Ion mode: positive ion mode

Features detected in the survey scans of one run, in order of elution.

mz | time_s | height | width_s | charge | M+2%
815.341 | 904 | 1.9e1 | 5 | - | -
385.179 | 905 | 6.0e1 | 6 | - | -
650.614 | 905 | 2.8e1 | 5 | - | -
579.534 | 905 | 2.4e1 | 5 | - | -
989.469 | 905 | 2.1e1 | 4 | - | -
672.580 | 905 | 1.7e1 | 5 | - | -
186.979 | 905 | 5.4e1 | 17 | - | -
714.428 | 905 | 4.7e1 | 5 | - | -
433.208 | 905 | 4.7e1 | 8 | - | -
566.518 | 905 | 4.4e1 | 7 | - | -
620.555 | 905 | 3.6e1 | 2 | - | -
467.241 | 905 | 3.4e1 | 6 | - | -
767.384 | 905 | 3.2e1 | 7 | - | -
552.386 | 905 | 3.1e1 | 5 | - | -
622.582 | 905 | 3.0e1 | 3 | - | -
117.965 | 905 | 2.9e1 | 10 | - | -
540.144 | 905 | 2.3e1 | 5 | - | -
466.420 | 905 | 1.8e1 | 6 | - | -
101.077 | 906 | 5.4e1 | 7 | - | -
970.522 | 906 | 2.6e1 | 6 | - | -
676.617 | 906 | 2.1e1 | 7 | - | -
167.984 | 906 | 1.5e1 | 4 | - | -
611.418 | 906 | 2.7e1 | 7 | - | -
586.494 | 906 | 1.8e1 | 5 | - | -
357.281 | 906 | 1.7e1 | 4 | - | -
291.607 | 906 | 1.4e1 | 3 | - | -
467.251 | 907 | 3.5e1 | 7 | - | -
559.342 | 907 | 3.0e1 | 8 | - | -
572.473 | 907 | 2.4e1 | 7 | - | -
313.893 | 907 | 2.4e1 | 4 | - | -
591.518 | 907 | 1.8e1 | 7 | - | -
286.889 | 907 | 1.4e1 | 6 | - | -
243.878 | 907 | 7.7e1 | 24 | - | -
508.240 | 907 | 6.1e1 | 12 | - | -
291.262 | 907 | 3.7e1 | 6 | - | -
562.492 | 907 | 3.2e1 | 5 | - | -
581.535 | 907 | 1.7e1 | 5 | - | -
642.543 | 907 | 1.5e1 | 4 | - | -
145.957 | 908 | 5.6e1 | 3 | - | -
606.554 | 908 | 3.7e1 | 9 | - | -
